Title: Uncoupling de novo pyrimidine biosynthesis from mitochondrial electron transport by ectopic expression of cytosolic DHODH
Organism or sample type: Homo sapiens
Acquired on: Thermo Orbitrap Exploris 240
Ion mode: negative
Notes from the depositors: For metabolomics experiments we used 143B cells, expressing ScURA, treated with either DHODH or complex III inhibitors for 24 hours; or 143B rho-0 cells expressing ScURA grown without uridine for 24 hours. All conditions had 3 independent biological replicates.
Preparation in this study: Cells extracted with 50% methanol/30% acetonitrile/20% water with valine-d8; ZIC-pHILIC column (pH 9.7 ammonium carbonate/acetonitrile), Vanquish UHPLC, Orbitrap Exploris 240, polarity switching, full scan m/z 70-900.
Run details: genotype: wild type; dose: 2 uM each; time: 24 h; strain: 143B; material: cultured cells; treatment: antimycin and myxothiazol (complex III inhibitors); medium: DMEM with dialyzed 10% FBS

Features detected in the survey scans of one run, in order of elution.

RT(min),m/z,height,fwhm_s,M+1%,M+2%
0.49,140.978,2.1e5,8,-,-
0.49,297.243,1.8e5,12,-,-
0.49,102.056,1.7e5,12,-,-
0.51,143.108,1.8e5,11,-,-
0.54,165.041,2.4e5,24,-,-
0.59,185.118,2.1e5,13,-,-
0.60,281.161,1.6e5,9,-,-
0.62,61.000,7.3e5,5,-,-
0.62,224.165,1.4e5,14,-,-
0.64,60.986,6.7e5,13,-,-
0.64,334.896,1.4e5,10,-,-
0.65,257.240,2.6e5,27,-,-
0.76,146.966,5.1e5,5,-,-
0.76,116.929,2.4e5,7,-,-
0.78,226.862,5.1e5,27,-,-
0.83,115.076,2.0e5,13,-,-
0.84,221.155,1.7e5,20,-,-
0.84,269.249,1.7e5,11,-,-
0.87,140.978,2.0e5,22,-,-
0.89,166.994,1.5e5,13,-,-
0.90,168.050,1.6e5,7,-,-
0.92,96.009,1.4e5,8,-,-
0.94,311.168,1.6e5,17,-,-
0.95,60.987,7.6e5,9,-,-
0.97,226.863,5.2e5,17,-,-
1.03,297.244,2.0e5,12,-,-
1.03,143.071,1.9e5,14,-,-
1.05,157.087,1.8e5,10,-,-
1.06,89.043,1.7e5,34,-,-
1.06,98.967,1.5e5,16,-,-
1.08,786.529,3.9e5,7,-,-
1.08,819.518,2.1e5,9,-,-
1.08,285.271,1.4e5,11,-,-
1.09,885.549,7.0e5,10,71,-
1.09,707.523,3.6e5,8,-,-
1.09,760.513,3.3e5,7,44,-
1.09,836.541,3.3e5,4,-,-
1.09,810.528,3.0e5,7,-,-
1.09,789.548,3.0e5,9,-,-
1.09,883.534,2.8e5,7,-,-
1.11,533.250,2.2e6,12,31,-
1.11,748.528,5.1e5,13,-,-
1.11,766.522,3.8e5,13,-,-
1.11,835.533,2.6e5,6,-,-
1.11,561.282,2.1e5,7,-,-
1.11,131.071,1.8e5,11,-,-
1.12,505.219,1.3e6,17,29,-
1.12,821.574,1.3e6,14,-,-
1.12,722.513,7.7e5,10,53,-
1.12,387.155,6.9e5,8,-,-
1.12,441.203,6.2e5,7,-,-
1.12,746.513,4.0e5,6,63,-
1.12,793.542,3.7e5,11,-,-
1.12,834.529,2.9e5,11,-,-
1.12,806.555,2.2e5,7,-,-
1.12,787.532,1.8e5,7,-,-
1.12,396.217,1.8e5,4,-,-
1.12,775.548,1.6e5,8,-,-
1.12,599.359,1.5e5,14,-,-
1.14,60.999,6.1e5,4,-,-
1.14,742.539,5.6e5,13,53,-
1.14,842.554,2.6e5,17,-,-
1.14,488.184,2.6e5,23,-,-
1.14,790.539,2.5e5,9,76,-
1.14,788.523,1.8e5,10,-,-
1.14,60.808,1.6e5,13,-,-
1.15,487.192,8.6e5,14,21,-
1.15,766.540,7.3e5,12,63,-
1.15,764.524,5.7e5,9,43,-
1.15,870.585,3.0e5,13,-,-
1.15,806.591,2.6e5,11,-,-
1.15,473.282,2.5e5,8,-,-
1.15,774.543,1.8e5,7,-,-
1.15,749.531,1.7e5,9,-,-
1.15,745.558,1.4e5,8,-,-
1.15,714.508,1.3e5,7,-,-
1.15,740.523,1.3e5,7,-,-
1.17,792.538,7.4e5,13,-,-
1.17,750.544,6.1e5,11,52,-
1.17,788.544,6.0e5,9,-,-
1.17,818.555,4.7e5,13,-,-
1.17,454.162,4.0e5,14,-,-
1.17,794.554,3.6e5,7,61,-
1.17,844.570,3.3e5,7,-,-
1.17,128.997,2.3e5,31,-,-
1.17,778.559,2.2e5,6,-,-
1.17,61.011,1.4e5,7,-,-
1.19,846.586,1.1e6,12,61,-
1.19,565.276,7.3e5,14,45,-
1.19,763.560,4.4e5,17,54,24
1.19,273.127,4.0e5,14,-,-
1.19,61.000,3.8e5,10,-,-
1.19,555.272,3.6e5,9,-,-
1.19,868.570,2.5e5,11,-,-
1.19,129.092,1.4e5,7,-,-
1.20,822.577,3.5e5,11,-,-
1.20,339.199,3.4e5,14,-,-
1.20,700.528,2.2e5,8,-,-
1.20,279.164,1.5e5,9,-,-
1.20,807.594,1.3e5,10,-,-
